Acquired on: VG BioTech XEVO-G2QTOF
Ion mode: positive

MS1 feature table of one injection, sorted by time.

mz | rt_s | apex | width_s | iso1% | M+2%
130.086 | 74 | 2.3e2 | 2 | - | -
291.955 | 74 | 1.4e2 | 3 | - | -
189.036 | 75 | 1.7e2 | 1 | - | -
114.972 | 75 | 1.6e2 | 5 | - | -
310.091 | 75 | 2.5e2 | 2 | - | -
114.968 | 75 | 1.5e2 | 1 | - | -
305.966 | 75 | 1.3e2 | 2 | - | -
230.990 | 76 | 3.5e2 | 1 | - | -
113.965 | 76 | 1.8e2 | 3 | - | -
189.044 | 76 | 1.6e2 | 2 | - | -
201.959 | 76 | 1.6e2 | 4 | - | -
82.027 | 76 | 1.2e2 | 2 | - | -
277.032 | 76 | 2.3e2 | 14 | - | -
381.082 | 76 | 2.0e2 | 10 | - | -
300.044 | 76 | 1.7e2 | 1 | - | -
393.984 | 77 | 1.7e2 | 2 | - | -
437.977 | 77 | 1.5e2 | 4 | - | -
147.030 | 77 | 2.0e2 | 7 | - | -
437.970 | 77 | 1.5e2 | 1 | - | -
189.039 | 77 | 1.4e2 | 2 | - | -
220.119 | 77 | 1.2e2 | 7 | - | -
70.064 | 77 | 1.2e2 | 3 | - | -
226.066 | 78 | 1.8e2 | 1 | - | -
382.019 | 78 | 1.3e2 | 2 | - | -
142.086 | 78 | 3.2e2 | 6 | - | -
307.078 | 78 | 2.4e2 | 1 | - | -
102.055 | 78 | 3.0e2 | 5 | - | -
113.963 | 78 | 2.1e2 | 2 | - | -
381.075 | 79 | 1.5e2 | 17 | - | -
323.981 | 79 | 2.1e2 | 6 | - | -
578.106 | 80 | 1.6e2 | 7 | - | -
104.052 | 80 | 1.4e2 | 4 | - | -
206.049 | 80 | 1.2e2 | 5 | - | -
184.982 | 82 | 1.3e2 | 8 | - | -
411.141 | 82 | 1.2e2 | 5 | - | -
345.134 | 82 | 2.6e2 | 8 | - | -
311.086 | 82 | 1.9e2 | 7 | - | -
335.072 | 83 | 2.2e2 | 7 | - | -
284.131 | 83 | 1.6e2 | 6 | - | -
509.044 | 83 | 1.4e2 | 4 | - | -
324.983 | 83 | 1.2e2 | 8 | - | -
231.100 | 83 | 2.1e2 | 8 | - | -
172.975 | 83 | 1.5e2 | 7 | - | -
287.981 | 83 | 1.4e2 | 3 | - | -
346.051 | 84 | 1.8e2 | 6 | - | -
317.013 | 85 | 1.5e2 | 4 | - | -
147.077 | 85 | 1.2e2 | 13 | - | -
303.061 | 85 | 3.0e2 | 7 | - | -
304.063 | 85 | 1.6e2 | 6 | - | -
233.982 | 86 | 2.7e2 | 8 | - | -
571.186 | 86 | 2.1e2 | 4 | - | -
262.086 | 86 | 1.9e2 | 3 | - | -
286.090 | 86 | 1.7e2 | 7 | - | -
245.060 | 86 | 1.2e2 | 8 | - | -
309.163 | 87 | 3.4e2 | 7 | - | -
130.047 | 87 | 2.1e2 | 7 | - | -
265.104 | 87 | 1.7e2 | 5 | - | -
382.019 | 87 | 1.9e2 | 11 | - | -
137.061 | 87 | 1.7e2 | 4 | - | -
305.968 | 87 | 1.3e2 | 7 | - | -
426.014 | 88 | 2.3e2 | 9 | - | -
427.021 | 88 | 1.6e2 | 4 | - | -
385.103 | 88 | 1.4e2 | 4 | - | -
143.954 | 90 | 2.0e2 | 4 | - | -
158.014 | 90 | 1.2e2 | 7 | - | -
438.988 | 90 | 2.7e2 | 4 | - | -
98.984 | 90 | 1.8e2 | 1 | - | -
160.108 | 90 | 1.4e2 | 4 | - | -
148.058 | 91 | 2.6e2 | 10 | - | -
287.980 | 91 | 2.3e2 | 5 | - | -
116.069 | 91 | 1.6e2 | 13 | - | -
263.952 | 91 | 3.3e2 | 6 | - | -
120.065 | 91 | 1.2e2 | 1 | - | -
171.147 | 91 | 1.2e2 | 4 | - | -
140.007 | 91 | 1.9e2 | 7 | - | -
287.985 | 91 | 1.5e2 | 2 | - | -
428.027 | 91 | 1.3e2 | 3 | - | -
153.129 | 91 | 1.1e2 | 4 | - | -
143.957 | 92 | 2.0e2 | 6 | - | -
244.080 | 92 | 1.8e2 | 3 | - | -
231.984 | 92 | 1.3e2 | 2 | - | -
201.956 | 92 | 2.3e2 | 3 | - | -
309.096 | 92 | 1.7e2 | 1 | - | -
188.089 | 92 | 1.2e2 | 3 | - | -
111.004 | 93 | 3.0e2 | 2 | - | -
160.105 | 93 | 2.6e2 | 3 | - | -
664.121 | 93 | 1.8e2 | 3 | - | -
84.041 | 93 | 2.1e2 | 2 | - | -
123.055 | 93 | 2.0e2 | 1 | - | -
263.956 | 94 | 3.5e2 | 3 | - | -
102.055 | 94 | 2.2e2 | 2 | - | -
172.062 | 94 | 1.4e2 | 5 | - | -
186.956 | 94 | 1.9e2 | 3 | - | -
291.944 | 94 | 1.5e2 | 2 | - | -
127.039 | 94 | 1.5e2 | 2 | - | -
153.124 | 94 | 1.5e2 | 2 | - | -
335.946 | 94 | 2.6e2 | 2 | - | -
172.058 | 95 | 1.2e2 | 2 | - | -
113.964 | 95 | 1.2e2 | 2 | - | -
256.130 | 95 | 2.4e2 | 4 | - | -
